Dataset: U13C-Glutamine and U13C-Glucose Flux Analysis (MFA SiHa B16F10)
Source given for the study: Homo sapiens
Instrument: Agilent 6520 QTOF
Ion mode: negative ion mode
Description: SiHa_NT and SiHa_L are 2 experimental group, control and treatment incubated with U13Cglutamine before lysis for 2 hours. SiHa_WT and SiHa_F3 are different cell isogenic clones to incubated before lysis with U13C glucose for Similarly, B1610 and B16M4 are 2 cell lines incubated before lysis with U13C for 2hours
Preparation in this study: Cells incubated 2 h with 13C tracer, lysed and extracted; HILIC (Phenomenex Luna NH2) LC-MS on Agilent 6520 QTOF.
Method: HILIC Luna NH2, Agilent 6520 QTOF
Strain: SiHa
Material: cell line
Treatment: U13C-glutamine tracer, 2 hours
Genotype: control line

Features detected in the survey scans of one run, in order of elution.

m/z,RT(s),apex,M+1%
651.100,1007,2.8e3,-
687.056,1008,2.8e3,30
655.110,1008,1.9e3,39
193.052,1008,1.3e3,-
122.968,1008,1.1e3,-
693.066,1009,1.3e3,-
601.320,1009,1.1e3,-
379.907,1009,1.0e3,-
195.035,1010,2.4e3,-
709.039,1010,1.5e3,39
311.094,1011,3.0e3,-
128.035,1011,1.2e3,-
304.062,1012,2.4e3,-
253.021,1012,2.1e3,-
309.082,1012,1.5e3,-
617.166,1012,1.4e3,-
324.050,1012,1.1e3,-
991.895,1013,1.6e3,-
307.579,1013,1.6e3,-
382.100,1013,1.2e3,-
306.570,1013,1.1e3,-
654.118,1013,1.0e3,-
991.495,1014,1.8e3,-
273.012,1014,1.2e3,-
992.094,1014,1.1e3,-
338.049,1015,2.8e3,-
312.982,1015,2.1e3,-
311.903,1015,1.9e3,-
991.692,1015,1.7e3,-
143.046,1015,1.5e3,-
318.889,1015,1.3e3,-
134.932,1015,1.2e3,-
299.081,1015,1.2e3,-
435.120,1015,1.0e3,-
534.808,1016,1.7e3,-
265.007,1016,1.7e3,-
255.091,1017,1.4e3,-
991.295,1017,1.4e3,-
254.079,1017,1.1e3,-
408.878,1018,2.6e3,-
214.923,1018,2.4e3,-
264.007,1018,2.3e3,-
296.879,1018,1.8e3,-
643.118,1018,1.5e3,-
514.947,1018,1.4e3,35
518.039,1018,1.4e3,-
486.857,1018,1.3e3,-
211.077,1018,1.2e3,-
259.920,1019,1.4e3,-
278.919,1019,1.4e3,-
356.887,1019,1.2e3,-
371.868,1019,1.1e3,-
536.802,1019,1.0e3,-
334.869,1020,2.0e3,-
410.810,1020,1.7e3,-
394.843,1020,1.3e3,-
473.844,1020,1.1e3,-
368.829,1020,1.0e3,-
175.948,1021,2.9e3,-
354.853,1021,2.4e3,-
216.924,1021,2.3e3,-
96.971,1021,2.2e3,-
253.924,1021,2.2e3,-
392.848,1021,1.7e3,-
260.914,1021,1.5e3,-
450.829,1021,1.5e3,-
468.842,1021,1.5e3,-
291.031,1022,3.1e3,20
397.864,1022,3.0e3,-
476.835,1022,2.6e3,35
256.895,1022,2.6e3,-
332.842,1022,2.5e3,-
264.010,1022,2.1e3,-
296.876,1022,1.9e3,-
332.889,1022,1.7e3,-
369.004,1022,1.5e3,-
373.856,1022,1.3e3,-
408.804,1022,1.2e3,-
299.085,1022,1.1e3,-
339.889,1022,1.1e3,-
255.005,1022,1.0e3,-
416.865,1023,2.0e3,-
295.883,1023,1.8e3,-
432.826,1023,1.8e3,-
310.830,1023,1.7e3,-
273.876,1023,1.6e3,-
198.913,1023,1.5e3,-
339.892,1023,1.3e3,-
376.846,1023,1.1e3,-
304.170,1023,1.1e3,-
277.113,1023,1.0e3,-
490.789,1023,1.0e3,-
475.840,1024,2.0e3,-
450.824,1024,1.7e3,-
410.817,1024,1.6e3,-
401.992,1024,1.4e3,-
134.929,1024,1.4e3,-
353.858,1024,1.2e3,-
578.815,1024,1.1e3,-
395.867,1025,2.2e3,-
230.912,1025,1.7e3,-
208.073,1025,1.2e3,-
437.970,1025,1.0e3,-
253.017,1026,2.2e3,-
177.033,1026,1.8e3,-
290.878,1026,1.7e3,-
193.054,1026,1.5e3,-
346.848,1026,1.1e3,-
340.982,1026,1.1e3,-
264.007,1027,1.9e3,-
406.809,1027,1.1e3,-
176.981,1028,2.6e3,-
276.879,1028,1.2e3,-
394.838,1028,1.0e3,-
275.094,1029,2.5e3,29
328.835,1029,1.1e3,-
261.074,1031,3.3e3,-
229.047,1031,2.8e3,16
288.914,1031,1.7e3,-
204.915,1031,1.1e3,-
275.882,1031,1.0e3,-
195.033,1032,2.6e3,-
428.829,1032,1.1e3,-
257.923,1033,1.7e3,-
254.897,1034,1.6e3,-
261.123,1034,1.5e3,-
134.935,1034,1.5e3,-
157.123,1034,1.2e3,-
159.893,1035,2.1e3,-
351.856,1035,1.9e3,-
227.201,1035,1.4e3,-
208.071,1035,1.4e3,-
475.297,1035,1.1e3,-
249.019,1036,1.9e3,-
196.994,1036,1.7e3,-
286.078,1036,1.4e3,-
473.292,1036,1.2e3,-
344.034,1037,2.1e3,-
271.879,1037,1.3e3,-
177.896,1038,2.0e3,-
117.929,1038,1.4e3,-
312.982,1038,1.1e3,-
271.097,1040,1.8e3,-
341.037,1040,1.5e3,-
178.895,1040,1.4e3,-
348.855,1040,1.3e3,-
304.167,1040,1.0e3,-
1001.918,1041,3.1e3,-
999.921,1041,2.7e3,-
705.990,1041,2.6e3,-
880.025,1041,2.0e3,-
691.980,1041,1.6e3,-
177.038,1041,1.5e3,-
956.975,1041,1.3e3,-
250.867,1041,1.0e3,-
289.064,1042,1.7e3,-
235.181,1042,1.3e3,-
230.914,1042,1.1e3,-
249.023,1043,1.9e3,-
276.874,1043,1.2e3,-
461.290,1043,1.2e3,-
198.959,1043,1.2e3,-
261.126,1043,1.1e3,-
220.888,1045,2.9e3,-
362.052,1045,2.9e3,-
254.960,1045,1.8e3,-
157.124,1046,1.3e3,-
220.889,1048,2.5e3,-
254.896,1048,1.7e3,-
233.047,1048,1.7e3,-
416.270,1048,1.6e3,-
257.926,1049,1.9e3,-
272.097,1049,1.9e3,-
291.094,1049,1.0e3,-
198.953,1049,1.0e3,-
348.847,1050,1.4e3,-
372.866,1050,1.1e3,-
156.985,1051,2.0e3,-
347.040,1051,1.2e3,-
350.855,1052,2.6e3,-
120.037,1052,1.3e3,-
193.057,1053,1.3e3,-
289.063,1054,1.4e3,-
265.148,1054,1.3e3,-
150.943,1055,2.4e3,-
261.129,1055,1.1e3,-
308.887,1055,1.1e3,-
311.904,1056,1.6e3,-
176.046,1057,3.3e3,-
264.010,1057,1.3e3,-
236.863,1058,2.0e3,-
208.071,1058,1.4e3,-
146.032,1058,1.2e3,-
272.092,1059,2.0e3,-
249.022,1059,2.0e3,-
59.016,1060,3.2e3,-
430.832,1060,1.7e3,-
254.895,1061,1.8e3,-
190.901,1061,1.4e3,-
283.265,1062,1.0e3,-
176.984,1063,2.2e3,-
254.961,1063,1.8e3,-
177.036,1063,1.7e3,-
204.915,1063,1.5e3,-
432.264,1063,1.4e3,-
235.112,1063,1.1e3,-
152.933,1063,1.1e3,-
253.021,1064,2.6e3,-
460.045,1064,1.5e3,-
330.995,1065,1.0e3,-
334.146,1066,1.1e3,-
330.899,1067,2.4e3,-
288.909,1067,2.2e3,-
168.964,1067,1.1e3,-
364.889,1068,1.4e3,-
361.190,1068,1.1e3,-
318.150,1069,1.0e3,-
275.019,1070,2.8e3,-
304.170,1070,1.0e3,-
312.982,1072,1.9e3,-
211.078,1072,1.5e3,-
490.793,1072,1.1e3,53
247.051,1072,1.0e3,-
308.838,1073,2.7e3,-
177.033,1073,1.9e3,-
312.897,1073,1.6e3,-
654.938,1074,1.5e3,-
255.234,1074,1.4e3,-
461.293,1074,1.2e3,-
230.909,1074,1.1e3,-
307.989,1075,1.8e3,-
318.890,1075,1.3e3,-
368.805,1075,1.2e3,-
601.006,1075,1.0e3,-
190.901,1076,1.6e3,-
372.864,1076,1.0e3,-
300.007,1077,2.7e3,-
638.964,1077,1.4e3,-
260.919,1077,1.2e3,-
616.982,1078,2.6e3,-
461.286,1078,1.0e3,-
174.059,1079,2.3e3,-
271.098,1079,1.8e3,-
780.023,1079,1.1e3,-
398.859,1080,1.3e3,-
742.069,1081,2.6e3,-
252.867,1081,1.2e3,-
113.017,1082,3.3e3,-
298.007,1082,2.4e3,-
112.013,1082,2.4e3,-
254.964,1082,1.5e3,-
372.970,1083,3.2e3,-
208.072,1083,1.5e3,-
297.002,1084,2.4e3,-
176.982,1084,2.1e3,-
147.030,1085,2.6e3,-
87.010,1085,2.3e3,-
330.847,1085,2.3e3,-
132.030,1085,1.4e3,-
459.309,1085,1.3e3,-
308.075,1085,1.0e3,-
295.998,1086,2.1e3,-
228.975,1086,2.0e3,-
196.915,1087,1.6e3,-
308.883,1087,1.2e3,-
85.031,1088,2.1e3,-
177.029,1089,2.1e3,-
209.055,1089,1.2e3,-
133.032,1090,2.1e3,-
411.077,1090,1.3e3,-
293.996,1091,2.4e3,-
461.291,1091,1.3e3,-
308.838,1093,3.1e3,-
353.857,1096,1.1e3,-
254.903,1097,1.9e3,-
285.045,1098,1.7e3,-
371.866,1098,1.2e3,-
377.029,1098,1.2e3,-
209.065,1098,1.0e3,-
404.230,1099,1.1e3,-
249.018,1100,2.0e3,-
250.871,1100,1.3e3,-
348.845,1102,1.8e3,-
374.856,1102,1.5e3,-
432.262,1103,1.5e3,-
372.862,1103,1.1e3,-
247.047,1103,1.1e3,-
249.020,1104,2.1e3,-
192.951,1105,2.5e3,-
291.092,1105,1.3e3,-
442.142,1105,1.3e3,-
211.076,1105,1.3e3,-
344.033,1106,1.9e3,-
211.915,1106,1.9e3,-
219.562,1106,1.4e3,-
208.071,1108,1.5e3,-
416.273,1108,1.4e3,-
254.898,1109,1.8e3,-
447.275,1109,1.7e3,-
219.565,1109,1.4e3,-
275.882,1109,1.1e3,-
192.070,1110,1.7e3,-
265.004,1110,1.1e3,-
371.865,1111,1.4e3,-
478.088,1111,1.0e3,-
312.895,1112,2.0e3,-
368.804,1112,1.5e3,-
176.931,1113,2.0e3,-
311.092,1113,1.7e3,-
432.263,1113,1.2e3,-
439.965,1113,1.2e3,-
473.285,1115,1.0e3,-
193.903,1117,1.3e3,-
252.869,1117,1.2e3,-
332.850,1117,1.2e3,-
230.860,1118,2.7e3,-
254.896,1119,1.6e3,-
403.996,1119,1.4e3,-
265.006,1119,1.1e3,-
150.944,1120,2.4e3,-
272.089,1120,1.7e3,-
174.895,1120,1.2e3,-
312.899,1121,2.0e3,-
380.906,1121,1.6e3,-
354.857,1121,1.4e3,-
275.885,1122,1.1e3,-
514.949,1122,1.0e3,-
358.877,1122,1.0e3,-
312.894,1123,2.2e3,-
480.972,1123,2.1e3,-
254.961,1123,1.5e3,-
442.144,1123,1.2e3,-
308.887,1123,1.1e3,-
457.828,1123,1.0e3,-
406.004,1123,1.0e3,-
190.900,1124,1.5e3,-
254.957,1124,1.4e3,-
193.049,1125,1.4e3,-
440.948,1126,3.2e3,-
366.887,1126,1.1e3,-
428.027,1127,1.9e3,-
146.031,1127,1.6e3,-
332.864,1127,1.2e3,-
255.235,1127,1.2e3,-
192.954,1128,2.2e3,-
464.980,1129,1.5e3,-
461.289,1129,1.4e3,-
448.004,1130,3.3e3,24
265.006,1130,1.3e3,-
424.974,1130,1.2e3,-
254.903,1131,1.6e3,-
288.912,1132,2.9e3,-
318.889,1132,2.2e3,-
235.115,1132,1.0e3,-
236.863,1133,2.3e3,-
311.095,1133,2.0e3,-
364.889,1133,1.9e3,-
505.000,1133,1.5e3,-
536.806,1133,1.4e3,-
459.308,1133,1.3e3,-
419.009,1133,1.2e3,-
415.873,1133,1.2e3,-
465.979,1133,1.0e3,-
346.055,1134,2.2e3,-
249.019,1135,1.9e3,-
177.036,1135,1.8e3,-
339.901,1135,1.1e3,-
196.994,1136,1.8e3,-
416.873,1137,1.1e3,-
235.182,1137,1.1e3,-
348.854,1138,2.0e3,-
330.846,1139,2.2e3,-
254.898,1139,1.8e3,-
94.982,1140,2.9e3,-
193.049,1140,1.5e3,-
275.106,1140,1.2e3,-
577.237,1141,1.4e3,-
176.928,1142,1.9e3,-
309.083,1143,1.1e3,-
265.003,1143,1.1e3,-
345.017,1143,1.0e3,-
312.987,1144,1.9e3,-
285.047,1144,1.9e3,-
330.993,1144,1.1e3,-
866.357,1146,2.2e3,96
329.090,1147,1.6e3,-
133.935,1147,1.0e3,-
235.110,1147,1.0e3,-
261.128,1147,1.0e3,-
594.776,1147,1.0e3,-
380.906,1148,2.0e3,-
271.097,1148,1.5e3,-
275.882,1148,1.3e3,-
254.014,1148,1.1e3,-
328.054,1149,3.0e3,-
323.072,1149,1.8e3,-
111.011,1149,1.6e3,-
254.956,1149,1.6e3,-
343.046,1149,1.0e3,-
318.147,1149,1.0e3,-
